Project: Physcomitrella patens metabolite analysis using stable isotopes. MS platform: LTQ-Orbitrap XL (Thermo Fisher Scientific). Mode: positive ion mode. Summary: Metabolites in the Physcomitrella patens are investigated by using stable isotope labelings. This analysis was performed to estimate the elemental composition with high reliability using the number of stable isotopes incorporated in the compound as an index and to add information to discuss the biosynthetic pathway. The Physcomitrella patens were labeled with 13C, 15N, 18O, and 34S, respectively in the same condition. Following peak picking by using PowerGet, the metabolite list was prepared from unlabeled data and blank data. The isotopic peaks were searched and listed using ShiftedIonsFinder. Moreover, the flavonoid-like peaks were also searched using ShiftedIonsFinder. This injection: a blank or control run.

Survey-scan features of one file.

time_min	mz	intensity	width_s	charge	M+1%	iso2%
8.37	324.238	3.7e3	28	-	-	-
8.37	308.900	3.4e3	98	-	-	-
8.41	578.118	4.0e3	20	-	-	-
8.41	168.123	3.6e3	51	-	-	-
8.41	288.181	3.2e3	98	-	-	-
8.45	197.092	3.5e3	38	-	-	-
8.45	348.347	3.1e3	41	-	-	-
8.50	157.122	5.6e3	445	-	-	-
8.50	357.071	4.6e3	593	-	-	-
8.50	277.180	3.7e3	300	-	-	-
8.50	371.223	3.2e3	93	-	-	-
8.50	164.136	3.1e3	21	-	-	-
8.54	234.947	4.4e3	429	-	-	-
8.54	320.316	3.1e3	41	-	-	-
8.58	195.094	5.3e3	41	-	-	-
8.58	232.191	3.9e3	150	-	-	-
8.58	535.296	3.2e3	72	-	-	-
8.63	280.007	4.6e3	39	-	-	-
8.63	155.003	3.7e3	28	-	-	-
8.80	278.233	3.7e3	21	-	-	-
8.80	641.353	3.2e3	70	-	-	-
8.84	154.121	3.8e3	10	-	-	-
8.84	267.268	3.2e3	13	-	-	-
8.88	815.215	4.0e3	369	-	-	-
8.88	194.139	3.9e3	64	-	-	-
8.88	163.000	3.7e3	28	-	-	-
8.88	173.154	3.2e3	108	-	-	-
8.88	263.865	3.1e3	39	-	-	-
8.93	281.248	3.9e3	530	-	-	-
8.93	154.131	3.6e3	191	-	-	-
8.93	527.090	3.2e3	90	-	-	-
8.97	195.084	9.0e3	85	-	-	-
8.97	559.293	3.2e3	44	-	-	-
9.01	157.086	3.8e3	52	-	-	-
9.01	584.204	3.8e3	119	-	-	-
9.01	115.112	3.2e3	41	-	-	-
9.06	256.154	6.9e3	526	-	-	-
9.06	204.159	4.4e3	227	-	-	-
9.06	111.117	4.2e3	103	-	-	-
9.06	578.346	4.0e3	18	-	-	-
9.06	175.036	3.7e3	338	-	-	-
9.10	149.940	3.7e3	90	-	-	-
9.10	153.016	3.2e3	46	-	-	-
9.10	906.260	3.1e3	21	-	-	-
9.10	304.183	3.1e3	18	-	-	-
9.14	101.060	5.3e3	273	-	-	-
9.14	336.039	3.3e3	144	-	-	-
9.14	128.107	3.2e3	103	-	-	-
9.18	181.011	1.2e4	224	-	-	-
9.18	232.987	4.4e3	36	-	-	-
9.18	199.169	3.7e3	310	-	-	-
9.27	252.011	9.1e3	341	-	-	-
9.27	151.112	4.0e3	265	-	-	-
9.27	578.209	3.9e3	18	-	-	-
9.27	204.123	3.4e3	142	-	-	-
9.27	142.976	3.1e3	23	-	-	-
9.36	189.962	3.9e3	129	-	-	-
9.36	278.233	3.3e3	49	-	-	-
9.40	185.154	3.5e3	289	-	-	-
9.40	184.003	3.3e3	31	-	-	-
9.40	187.959	3.2e3	26	-	-	-
9.44	176.928	4.4e3	452	-	-	-
9.44	159.102	4.0e3	315	-	-	-
9.44	210.170	3.4e3	46	-	-	-
9.49	209.194	3.4e3	44	-	-	-
9.53	393.291	3.4e3	41	-	-	-
9.53	269.061	3.3e3	26	-	-	-
9.53	242.175	3.2e3	62	-	-	-
9.53	181.122	3.1e3	21	-	-	-
9.57	139.112	7.1e3	304	-	-	-
9.57	272.186	3.6e3	139	-	-	-
9.57	192.953	3.4e3	18	-	-	-
9.57	205.107	3.4e3	134	-	-	-
9.57	752.395	3.2e3	82	-	-	-
9.66	176.921	3.6e3	67	-	-	-
9.66	318.228	3.1e3	64	-	-	-
9.70	232.975	6.2e3	23	-	-	-
9.70	337.884	5.3e3	278	-	-	-
9.74	143.107	8.1e3	372	-	-	-
9.74	694.367	3.9e3	46	-	-	-
9.83	143.143	7.9e3	250	-	-	-
9.83	272.222	3.8e3	124	-	-	-
9.83	135.933	3.8e3	139	-	-	-
9.83	151.042	3.5e3	77	-	-	-
9.83	768.219	3.4e3	23	-	-	-
9.83	617.324	3.2e3	75	-	-	-
9.87	280.007	4.2e3	18	-	-	-
9.87	227.201	4.0e3	369	-	-	-
9.87	751.403	3.4e3	23	-	-	-
9.92	149.940	3.7e3	137	-	-	-
9.96	133.086	1.6e4	263	-	-	-
9.96	194.941	1.0e4	276	-	-	-
9.96	228.034	6.6e3	299	-	-	-
9.96	189.958	4.5e3	136	-	-	-
9.96	187.133	3.8e3	111	-	-	-
9.96	115.112	3.6e3	34	-	-	-
9.96	527.089	3.2e3	28	-	-	-
9.96	226.954	3.1e3	59	-	-	-
10.00	245.045	1.8e4	307	-	-	-
10.00	154.159	1.6e4	325	-	-	-
10.00	172.170	1.4e4	377	-	-	-
10.00	187.964	1.4e4	147	-	-	-
10.00	129.127	1.4e4	299	-	-	-
10.00	237.959	8.0e3	147	-	-	-
10.00	214.090	5.8e3	44	-	-	-
10.00	157.159	5.3e3	163	-	-	-
10.00	199.935	3.2e3	28	-	-	-
10.00	153.943	3.1e3	23	-	-	-
10.00	267.268	3.1e3	52	-	-	-
10.04	179.070	1.6e4	268	-	-	-
10.04	163.940	1.3e4	137	-	-	-
10.04	255.988	1.2e4	227	-	-	-
10.04	136.953	1.1e4	54	-	-	-
10.04	145.930	5.7e3	162	-	-	-
10.04	127.112	5.5e3	268	-	-	-
10.04	218.175	5.0e3	354	-	-	-
10.04	272.258	4.8e3	374	-	-	-
10.04	152.128	4.6e3	506	-	-	-
10.09	146.938	1.3e4	41	-	-	-
10.09	134.987	1.2e4	121	-	-	-
10.09	135.945	1.0e4	39	-	-	-
10.09	300.290	8.9e3	552	-	-	-
10.09	283.983	7.3e3	268	-	-	-
10.09	152.016	6.6e3	269	-	-	-
10.09	164.948	4.3e3	193	-	-	-
10.09	210.964	4.1e3	34	-	-	-
10.09	131.070	3.6e3	136	-	-	-
10.09	157.086	3.1e3	106	-	-	-
10.13	195.090	1.5e4	18	-	-	-
10.13	197.117	5.5e3	132	-	-	-
10.13	145.122	4.3e3	351	-	-	-
10.13	111.117	3.9e3	173	-	-	-
10.13	190.144	3.9e3	365	-	-	-
10.13	480.158	3.8e3	88	-	-	-
10.13	154.116	3.3e3	28	-	-	-
10.13	263.978	3.3e3	31	-	-	-
10.13	561.289	3.2e3	75	-	-	-
10.13	725.377	3.1e3	39	-	-	-
10.13	193.950	3.1e3	15	-	-	-
10.17	173.117	6.8e3	345	-	-	-
10.17	198.109	5.7e3	137	-	-	-
10.17	306.939	5.3e3	362	-	-	-
10.17	197.092	3.7e3	127	-	-	-
10.17	465.377	3.6e3	98	-	-	-
10.17	834.239	3.1e3	26	-	-	-
10.22	155.107	1.1e4	302	-	-	-
10.22	195.083	8.8e3	23	-	-	-
10.22	232.975	7.2e3	44	-	-	-
10.22	237.185	4.1e3	634	-	-	-
10.22	189.962	3.6e3	70	-	-	-
10.22	279.126	3.3e3	41	-	-	-
10.30	187.958	3.7e3	67	-	-	-
10.34	260.222	3.2e3	18	-	-	-
10.39	171.138	7.6e3	625	-	-	-
10.47	217.957	1.3e4	180	-	-	-
10.47	232.976	7.7e3	36	-	-	-
10.47	176.921	3.8e3	18	-	-	-
10.52	155.143	6.7e3	354	-	-	-
10.52	229.032	4.4e3	328	-	-	-
10.52	393.291	3.4e3	31	-	-	-
10.52	395.901	3.2e3	21	-	-	-
10.56	232.986	4.5e3	18	-	-	-
10.56	324.238	3.3e3	54	-	-	-
10.60	267.268	3.3e3	26	-	-	-
10.60	278.233	3.2e3	85	-	-	-
10.60	578.062	3.1e3	21	-	-	-
10.65	187.126	1.1e4	1617	-	-	-
10.65	137.133	7.3e3	354	-	-	-
10.65	241.216	5.5e3	480	-	-	-
10.65	122.964	4.1e3	28	-	-	-
10.65	346.942	3.5e3	80	-	-	-
10.65	304.183	3.4e3	34	-	-	-
10.69	258.206	3.2e3	23	-	-	-
10.73	269.211	4.2e3	694	-	-	-
10.73	195.097	3.8e3	18	-	-	-
10.73	268.176	3.3e3	119	-	-	-
10.78	235.169	8.8e3	223	-	-	-
10.78	163.123	4.9e3	16	-	-	-
10.78	297.243	3.9e3	715	-	-	-
10.78	523.095	3.6e3	139	-	-	-
10.82	158.154	7.2e3	591	-	-	-
10.82	141.961	5.0e3	23	-	-	-
10.86	213.149	3.6e3	178	-	-	-
10.86	578.297	3.2e3	39	-	-	-
10.90	195.084	8.7e3	26	-	-	-
10.90	205.107	3.1e3	62	-	-	-
10.95	331.321	3.4e3	26	-	-	-
10.99	189.958	4.6e3	158	-	-	-
10.99	578.191	3.8e3	31	-	-	-
11.03	176.922	5.3e3	31	-	-	-
11.03	187.959	4.1e3	54	-	-	-
11.03	181.122	3.4e3	28	-	-	-
11.08	207.969	6.2e3	78	-	-	-
11.08	169.086	5.3e3	605	-	-	-
11.08	294.206	4.5e3	576	-	-	-
11.08	236.975	3.5e3	370	-	-	-
11.08	590.305	3.4e3	52	-	-	-
11.12	111.020	4.5e3	41	-	-	-
11.12	330.007	3.7e3	59	-	-	-
11.12	258.206	3.5e3	119	-	-	-
